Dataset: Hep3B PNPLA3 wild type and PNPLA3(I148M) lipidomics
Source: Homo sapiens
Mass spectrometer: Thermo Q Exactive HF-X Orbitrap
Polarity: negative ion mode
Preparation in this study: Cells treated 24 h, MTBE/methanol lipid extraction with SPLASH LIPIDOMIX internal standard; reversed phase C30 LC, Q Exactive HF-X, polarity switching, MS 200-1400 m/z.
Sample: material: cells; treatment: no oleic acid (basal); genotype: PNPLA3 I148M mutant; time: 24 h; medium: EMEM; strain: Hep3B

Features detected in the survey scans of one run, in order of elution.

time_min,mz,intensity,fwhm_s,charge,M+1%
10.52,869.5350,7.3e4,8,-,-
10.52,407.1687,6.7e4,12,-,-
10.52,297.1530,5.1e4,6,-,-
10.54,807.4992,7.3e4,10,-,-
10.54,841.6279,6.5e4,7,-,-
10.57,1476.0976,1.8e5,6,-,-
10.58,1477.0999,2.9e5,6,1,75
10.58,818.4951,9.2e4,6,-,-
10.58,816.6064,9.0e4,15,-,-
10.58,239.0921,5.8e4,13,-,-
10.60,749.6046,1.0e5,9,-,-
10.60,1487.0772,9.3e4,4,1,124
10.60,1504.1150,9.1e4,12,-,-
10.60,939.5225,9.0e4,5,-,-
10.60,1465.0824,7.9e4,8,-,-
10.61,741.6459,3.5e5,6,-,-
10.61,747.9562,2.9e5,9,1,41
10.61,945.5106,1.3e5,10,-,-
10.61,831.5282,1.3e5,10,-,-
10.61,302.8323,1.1e5,15,-,-
10.62,747.1916,3.4e5,10,1,49
10.62,1491.1104,1.5e5,6,-,-
10.64,1518.1201,3.4e5,8,1,72
10.64,753.5588,2.8e5,4,-,-
10.64,747.9193,1.9e5,9,1,50
10.64,742.6341,1.8e5,13,-,-
10.64,754.5757,1.5e5,6,-,-
10.64,1587.1090,1.4e5,5,-,-
10.64,1503.1146,1.1e5,10,-,-
10.65,732.6254,1.8e5,7,-,-
10.65,738.5419,1.3e5,9,-,-
10.65,1511.0829,1.0e5,9,-,-
10.67,772.5137,2.5e5,9,-,-
10.67,737.5367,1.6e5,12,-,-
10.70,534.4888,3.2e5,7,1,50
10.70,748.5088,2.0e5,5,-,-
10.70,820.5707,1.6e5,12,1,50
10.70,570.4658,1.2e5,5,-,-
10.70,666.5321,8.6e4,6,-,-
10.73,481.3322,2.2e5,9,-,-
10.73,1656.1215,1.5e5,5,1,101
10.73,986.5362,9.1e4,4,-,-
10.74,854.5773,1.9e5,15,-,-
10.74,212.6402,5.7e4,4,-,-
10.76,1453.0956,3.5e5,10,1,80
10.76,815.6519,2.1e5,11,-,-
10.76,843.5930,1.2e5,9,-,-
10.77,686.4771,3.6e5,5,1,51
10.77,743.5957,1.6e5,8,-,-
10.77,425.4002,1.5e5,9,-,-
10.77,313.2384,1.0e5,11,-,-
10.77,792.5468,9.7e4,7,-,-
10.77,761.6045,8.4e4,8,-,-
10.77,264.9343,7.7e4,7,-,-
10.77,519.3475,6.9e4,6,-,-
10.77,236.1052,6.1e4,5,-,-
10.79,473.2824,2.7e5,16,-,-
10.79,806.5352,2.1e5,5,-,-
10.79,781.6317,1.8e5,12,-,-
10.79,453.4314,1.4e5,9,-,-
10.80,747.5214,3.2e5,10,1,61
10.80,722.6165,3.0e5,9,1,46
10.80,433.3299,2.4e5,4,-,-
10.80,455.4107,1.9e5,13,-,-
10.80,797.5329,1.7e5,7,-,-
10.80,756.5571,1.7e5,11,-,-
10.80,1488.1664,1.7e5,7,1,74
10.80,692.5138,1.6e5,10,-,-
10.80,771.5186,1.4e5,10,-,-
10.80,242.1760,1.3e5,6,-,-
10.80,297.1529,1.0e5,11,-,-
10.82,747.6100,3.8e5,9,1,29
10.82,561.2274,3.8e5,6,-,-
10.82,796.5143,3.6e5,8,-,-
10.82,475.3602,3.6e5,6,-,-
10.82,473.3443,2.9e5,5,-,-
10.82,1582.1033,2.7e5,11,1,93
10.82,562.2289,2.6e5,6,-,-
10.82,531.3505,2.0e5,5,-,-
10.82,411.3843,1.9e5,6,-,-
10.82,750.9003,1.9e5,5,-,-
10.82,559.2272,1.7e5,5,-,-
10.82,724.4927,1.4e5,4,-,-
10.82,397.3683,1.4e5,7,-,-
10.82,741.5147,1.1e5,5,-,-
10.82,481.4623,8.7e4,12,-,-
10.83,732.4966,3.7e5,4,-,-
10.83,479.3514,2.6e5,6,-,-
10.83,311.1686,2.6e5,9,-,-
10.83,439.4156,2.4e5,8,-,-
10.83,659.4656,1.6e5,9,-,-
10.83,206.9723,1.3e5,14,-,-
10.83,315.2539,1.1e5,10,-,-
10.83,485.2727,1.0e5,5,-,-
10.84,864.5568,2.1e5,5,-,-
10.84,734.5364,1.5e5,4,-,-
10.84,467.4467,1.4e5,11,-,-
10.84,881.4902,9.9e4,9,-,-
10.86,719.5864,2.7e5,9,-,-
10.86,1447.1233,2.5e5,4,-,-
10.86,1568.0678,1.5e5,4,-,-
10.86,886.5065,1.2e5,9,-,-
10.86,816.6549,1.0e5,12,-,-
10.88,214.4863,3.4e5,11,-,-
10.88,750.4496,3.4e5,11,-,-
10.88,822.5300,2.0e5,8,-,-
10.90,832.5037,2.1e5,7,-,-
10.92,1562.0375,2.5e5,4,-,-
10.93,783.9073,2.7e5,16,-,-
10.93,756.4097,2.4e5,10,-,-
10.93,912.5227,2.0e5,4,-,-
10.95,793.5351,2.9e5,14,-,-
10.95,771.2673,2.5e5,20,-,-
10.95,1505.1235,1.7e5,6,-,-
10.98,913.5705,1.8e5,10,-,-
10.99,767.5192,2.2e5,13,-,-
11.00,907.5073,3.0e5,10,-,-
11.00,789.4829,2.6e5,9,-,-
11.00,1576.0797,2.3e5,11,1,111
11.00,302.8303,2.2e5,12,-,-
11.00,777.9270,2.1e5,8,-,-
11.02,776.4127,3.5e5,12,-,-
11.02,721.5000,1.6e5,4,-,-
11.03,890.5254,2.4e5,9,-,-
11.03,761.5332,2.1e5,10,-,-
11.05,840.5750,3.5e5,11,-,-
11.05,806.5728,2.9e5,33,-,-
11.06,720.4981,3.3e5,5,-,-
11.06,1570.0804,2.9e5,4,-,-
11.06,809.2307,1.5e5,8,-,-
11.08,206.6402,2.0e5,8,-,-
11.09,826.1324,2.3e5,7,-,-
11.09,795.9758,2.2e5,8,-,-
11.09,833.5289,2.1e5,11,-,-
11.09,819.6760,2.1e5,8,-,-
11.09,1602.0909,1.9e5,6,-,-
11.09,200.6447,1.4e5,9,-,-
11.11,1587.1312,2.4e5,6,-,-
11.11,937.5823,2.3e5,10,-,-
11.12,928.6066,2.3e5,8,-,-
11.12,206.6452,2.0e5,6,-,-
11.12,1634.1375,2.0e5,8,-,-
11.14,746.5133,3.6e5,8,-,-
11.14,826.4872,3.6e5,5,2,70
11.14,921.5666,2.1e5,10,-,-
11.14,836.5824,2.0e5,9,-,-
11.15,838.5428,2.5e5,10,-,-
11.16,1635.1410,2.5e5,10,-,-
11.16,776.3885,1.9e5,9,-,-
11.19,302.8280,1.9e5,11,-,-
11.19,811.5340,1.5e5,5,-,-
11.19,248.9729,1.4e5,6,-,-
11.21,757.4830,1.6e5,6,-,-
11.22,689.5610,2.3e5,8,-,-
11.22,793.6281,2.3e5,11,-,-
11.22,1551.0482,2.2e5,8,-,-
11.24,734.4976,2.9e5,7,-,-
11.24,862.6021,1.7e5,5,-,-
11.25,248.9602,2.3e5,11,-,-
11.25,1617.0907,2.0e5,10,-,-
11.25,1429.0115,1.4e5,6,-,-
11.27,798.6060,2.1e5,12,-,-
11.27,425.3998,1.5e5,10,-,-
11.28,1474.0727,2.9e5,9,-,-
11.29,732.6944,3.2e5,7,-,-
11.29,744.3923,3.0e5,8,-,-
11.29,868.4664,2.9e5,4,-,-
11.29,522.4893,2.0e5,4,-,-
11.31,303.2329,1.8e5,9,-,-
11.34,731.6220,2.4e5,6,-,-
11.37,1592.0877,2.4e5,10,-,-
11.37,771.7398,2.0e5,8,-,-
11.38,770.7209,3.9e5,10,-,-
11.38,764.6289,3.3e5,8,-,-
11.38,1533.0640,2.9e5,9,-,-
11.38,1602.0661,2.7e5,14,-,-
11.38,302.8319,2.3e5,24,-,-
11.40,221.3936,3.7e5,7,-,-
11.40,221.3871,3.7e5,7,-,-
11.40,894.2995,3.2e5,6,-,-
11.40,878.9075,2.9e5,4,-,-
11.40,1514.0489,2.7e5,5,-,-
11.40,809.2282,2.4e5,11,-,-
11.40,221.6384,2.4e5,6,-,-
11.40,802.9695,2.3e5,7,-,-
11.40,200.6448,1.8e5,11,-,-
11.41,849.5498,2.3e5,15,-,-
11.41,221.6440,2.3e5,5,-,-
11.41,878.5144,2.2e5,10,-,-
11.42,894.4823,2.9e5,9,1,70
11.42,1601.0610,2.8e5,16,-,-
11.42,904.6048,2.0e5,7,-,-
11.42,1526.0394,2.0e5,10,-,-
11.44,1513.0472,3.4e5,5,-,-
11.45,710.6504,2.3e5,4,-,-
11.45,200.6403,1.9e5,30,-,-
11.45,299.9188,1.7e5,8,-,-
11.45,765.1340,1.6e5,3,-,-
11.45,815.5064,1.5e5,7,-,-
11.45,226.9782,1.5e5,7,-,-
